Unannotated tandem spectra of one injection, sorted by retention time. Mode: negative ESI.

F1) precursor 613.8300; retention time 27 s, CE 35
380.334   100; 464.441   79

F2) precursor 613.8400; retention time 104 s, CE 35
335.698   100

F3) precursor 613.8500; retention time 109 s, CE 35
345.092   100

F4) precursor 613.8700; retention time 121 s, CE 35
411.259   100

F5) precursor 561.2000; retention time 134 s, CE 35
248.674   100

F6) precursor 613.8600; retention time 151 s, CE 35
317.228   100

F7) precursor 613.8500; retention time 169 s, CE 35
394.453   100

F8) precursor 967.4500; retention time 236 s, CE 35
620.916   100

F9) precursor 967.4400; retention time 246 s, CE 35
472.641   100

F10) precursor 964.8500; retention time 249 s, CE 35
646.182   100

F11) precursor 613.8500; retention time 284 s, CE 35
440.912   100

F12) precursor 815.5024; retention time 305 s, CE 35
491.855   9; 559.630   7; 624.578   4; 634.818   24; 662.728   4; 669.046   10; 669.861   10; 680.556   8; 681.632   14; 709.842   9; 710.514   6; 724.610   87; 725.692   100; 727.617   14; 740.883   6; 741.653   11; 742.764   12; 743.743   4; 745.527   6; 769.192   43; 769.983   31; 770.713   33; 771.610   8; 773.862   5; 783.828   7; 791.987   13; 797.647   17; 798.632   5

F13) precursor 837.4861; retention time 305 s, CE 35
559.235   12; 594.646   8; 628.678   31; 663.497   7; 674.818   13; 688.114   38; 689.939   56; 690.961   9; 691.820   84; 697.823   12; 702.647   12; 721.300   6; 744.851   31; 747.467   92; 748.232   14; 749.440   23; 755.534   8; 762.492   7; 763.799   47; 766.870   31; 790.766   75; 791.724   100; 793.619   10; 814.280   71; 818.887   27; 819.506   40; 820.250   19; 822.707   11

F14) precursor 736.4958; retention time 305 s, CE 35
406.703   39; 629.837   31; 646.670   100; 648.566   19; 651.000   63; 690.999   50; 691.811   23; 692.755   18; 696.013   46; 718.723   40

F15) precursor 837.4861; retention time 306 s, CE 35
460.913   6; 642.469   6; 671.001   15; 691.808   16; 692.502   5; 693.739   9; 707.913   6; 709.221   12; 748.516   71; 750.560   8; 753.191   48; 764.488   25; 780.554   3; 791.543   29; 792.969   100; 793.603   7; 794.613   9; 820.648   11

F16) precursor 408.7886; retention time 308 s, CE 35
334.936   6; 364.813   100

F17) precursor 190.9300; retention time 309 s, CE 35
146.850   100

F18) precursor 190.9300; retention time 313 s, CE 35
146.827   100

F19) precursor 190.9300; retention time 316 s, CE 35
146.877   100

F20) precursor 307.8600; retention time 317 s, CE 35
219.887   5; 261.059   5; 263.934   100; 272.090   3; 276.901   3; 289.081   4; 290.013   13

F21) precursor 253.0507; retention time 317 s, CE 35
99.937   2; 151.101   4; 156.093   3; 181.210   3; 186.213   7; 194.142   5; 205.975   4; 206.960   39; 209.078   100; 209.912   4; 216.804   3; 226.176   5; 232.901   9; 234.993   52

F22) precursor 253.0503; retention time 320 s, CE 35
121.906   29; 124.056   36; 171.159   49; 191.067   47; 195.144   7; 206.999   100; 232.789   27; 234.874   78

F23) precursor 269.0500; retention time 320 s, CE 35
102.046   3; 130.172   13; 147.004   6; 155.937   4; 156.918   5; 181.088   8; 181.990   4; 182.997   5; 195.170   4; 197.199   11; 212.995   7; 223.039   5; 225.022   39; 226.247   3; 227.217   10; 238.903   5; 250.892   100

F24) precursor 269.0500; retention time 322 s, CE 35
130.125   20; 133.156   11; 149.085   5; 152.010   5; 169.073   7; 181.225   7; 196.024   5; 197.230   3; 199.068   17; 201.076   25; 207.148   7; 222.897   15; 225.040   70; 241.126   50; 242.093   18; 250.939   100

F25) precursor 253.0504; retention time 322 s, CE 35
95.124   5; 112.991   3; 123.074   6; 134.971   2; 140.138   4; 145.160   5; 164.828   3; 168.052   6; 207.042   100; 209.014   97; 211.159   18; 222.953   9; 224.996   9; 226.062   2; 234.991   21; 235.953   10; 238.003   10

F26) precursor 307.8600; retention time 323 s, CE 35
217.913   5; 246.007   5; 261.892   4; 263.134   9; 263.912   100; 289.931   8; 293.060   3

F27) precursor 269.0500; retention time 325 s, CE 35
130.055   4; 133.158   4; 142.172   10; 148.055   7; 155.160   6; 156.156   14; 159.004   3; 181.129   34; 181.894   16; 194.866   4; 196.079   3; 197.187   21; 207.045   3; 222.267   7; 223.274   10; 225.278   64; 226.155   6; 227.126   26; 236.891   3; 239.811   7; 240.908   5; 250.808   100

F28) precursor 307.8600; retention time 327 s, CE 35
114.119   4; 133.904   4; 178.996   3; 217.859   3; 219.768   5; 235.949   2; 262.031   3; 263.794   100; 290.102   13

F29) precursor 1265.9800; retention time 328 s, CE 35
1005.959   24; 1106.173   100

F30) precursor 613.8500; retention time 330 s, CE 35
307.913   25; 369.233   30; 426.314   25; 481.555   15; 524.176   51; 525.974   24; 546.336   56; 552.807   27; 555.313   14; 557.855   23; 567.038   38; 568.101   100; 569.529   12; 590.309   74; 595.617   50; 596.704   23

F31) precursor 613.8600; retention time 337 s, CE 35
513.811   58; 523.763   33; 525.975   49; 565.607   32; 566.664   47; 567.648   29; 569.294   100; 577.140   16; 590.345   58; 590.998   18; 596.001   16; 605.270   52

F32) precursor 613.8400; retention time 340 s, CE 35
323.100   16; 440.248   17; 477.309   20; 497.351   14; 507.744   13; 528.058   8; 547.513   9; 566.932   8; 567.694   100; 570.606   20; 583.704   16; 590.439   34; 591.168   56; 595.340   56; 595.992   36; 599.316   34; 605.435   10; 607.578   30

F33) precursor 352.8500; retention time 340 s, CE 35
190.910   4; 197.241   3; 218.894   4; 262.877   100; 264.981   8; 280.919   5; 307.028   5; 308.971   17; 317.117   2; 334.992   7

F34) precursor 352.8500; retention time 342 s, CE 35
262.985   47; 267.241   100; 334.553   20

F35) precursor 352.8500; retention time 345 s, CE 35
190.909   8; 218.869   3; 262.947   100; 265.015   5; 265.737   6; 307.040   4; 308.757   14

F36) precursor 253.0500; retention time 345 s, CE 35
137.096   2; 180.885   3; 185.104   7; 206.960   100; 208.015   6; 209.140   67; 210.263   5; 223.087   7; 224.065   9; 225.197   17; 234.745   10; 235.810   2; 241.004   3

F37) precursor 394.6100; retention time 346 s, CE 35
209.114   60; 304.885   52; 333.307   29; 338.705   47; 349.147   35; 349.978   77; 350.953   29; 359.054   47; 367.405   30; 372.090   93; 376.941   100; 378.081   35

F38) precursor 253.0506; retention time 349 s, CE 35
124.020   2; 124.900   16; 127.094   6; 189.124   3; 191.029   7; 197.088   7; 207.008   100; 208.108   4; 208.951   34; 209.990   2; 211.131   6; 224.201   9; 234.983   15; 235.756   4

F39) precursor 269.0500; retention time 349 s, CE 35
133.025   11; 157.934   6; 159.100   6; 169.059   15; 180.938   23; 182.164   4; 194.921   4; 195.901   7; 196.891   8; 201.008   23; 206.055   4; 222.002   5; 222.882   34; 225.089   100; 226.176   11; 226.985   3; 229.958   4; 239.089   18; 241.163   12; 249.107   8; 250.839   71; 251.965   3; 267.027   3

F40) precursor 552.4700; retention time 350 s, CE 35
368.271   42; 404.788   48; 405.955   22; 423.126   32; 462.888   22; 476.953   29; 477.803   100; 482.306   27; 488.316   50; 506.108   90; 506.809   51; 508.000   58; 521.371   15; 523.465   15; 528.820   23; 530.683   40; 533.709   67; 542.893   24; 543.826   22

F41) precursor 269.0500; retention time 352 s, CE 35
104.989   7; 129.838   4; 167.183   4; 181.156   25; 182.945   6; 195.998   6; 198.967   3; 210.921   4; 211.966   8; 223.114   21; 223.955   13; 225.141   72; 227.173   4; 241.090   4; 250.922   100; 266.899   15

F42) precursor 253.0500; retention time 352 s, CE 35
127.046   3; 163.004   14; 182.162   11; 196.837   2; 207.081   100; 209.142   68; 210.864   9; 216.953   13; 224.251   4; 233.134   15; 234.972   12

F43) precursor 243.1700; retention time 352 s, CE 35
115.971   3; 128.909   6; 130.066   41; 151.958   2; 153.132   2; 171.066   3; 198.225   3; 199.200   100; 200.068   13; 224.972   8; 225.897   4

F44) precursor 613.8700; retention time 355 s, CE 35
298.163   22; 409.303   36; 432.829   23; 441.799   17; 467.299   24; 481.820   29; 499.978   16; 523.514   18; 525.747   9; 539.562   21; 548.294   31; 564.276   16; 566.984   39; 567.823   55; 570.019   19; 570.757   100; 591.312   69; 594.364   85; 595.951   14; 605.305   97

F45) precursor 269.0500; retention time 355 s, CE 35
130.121   3; 155.128   4; 165.209   4; 205.845   4; 206.882   3; 213.001   6; 222.956   27; 225.157   64; 227.083   3; 241.244   21; 250.927   100

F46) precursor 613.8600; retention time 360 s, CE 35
411.967   7; 524.805   24; 527.733   8; 567.291   16; 568.305   11; 569.763   100; 583.134   39; 583.995   11; 585.569   13; 595.399   85; 596.021   10

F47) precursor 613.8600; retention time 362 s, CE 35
229.110   31; 478.985   90; 479.919   22; 497.108   46; 526.074   85; 533.440   77; 552.315   70; 567.787   100; 569.497   17; 582.304   22; 595.664   100; 596.792   56; 604.607   30

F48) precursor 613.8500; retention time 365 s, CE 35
479.088   22; 484.102   18; 509.105   8; 522.052   13; 523.632   26; 525.825   100; 540.387   46; 552.772   4; 554.301   16; 567.672   49; 569.893   28; 591.198   33; 595.231   9; 604.150   5

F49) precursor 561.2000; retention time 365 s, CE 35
304.032   22; 430.259   8; 471.056   33; 471.797   11; 496.267   32; 497.293   7; 502.221   15; 515.105   100; 516.128   26; 516.817   10; 517.862   19; 529.087   29; 532.693   8; 537.593   26; 538.507   39; 543.018   48; 543.931   42; 550.284   13; 551.243   27

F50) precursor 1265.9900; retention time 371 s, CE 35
668.326   8; 689.447   13; 1006.101   63; 1106.073   100; 1164.170   12; 1203.049   18; 1217.936   42

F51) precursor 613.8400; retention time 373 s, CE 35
257.287   9; 272.018   11; 467.559   24; 479.872   16; 523.818   18; 552.499   47; 555.795   36; 558.474   13; 567.323   100; 567.970   46; 569.082   77; 570.135   56; 577.881   26; 581.819   42; 591.573   32; 595.933   49; 596.610   49

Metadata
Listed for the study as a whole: food metagenome, blank sample
Acquired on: LTQ-FT (Thermo Fisher Scientific)
Sample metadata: food: Natto; organism: food metagenome
Data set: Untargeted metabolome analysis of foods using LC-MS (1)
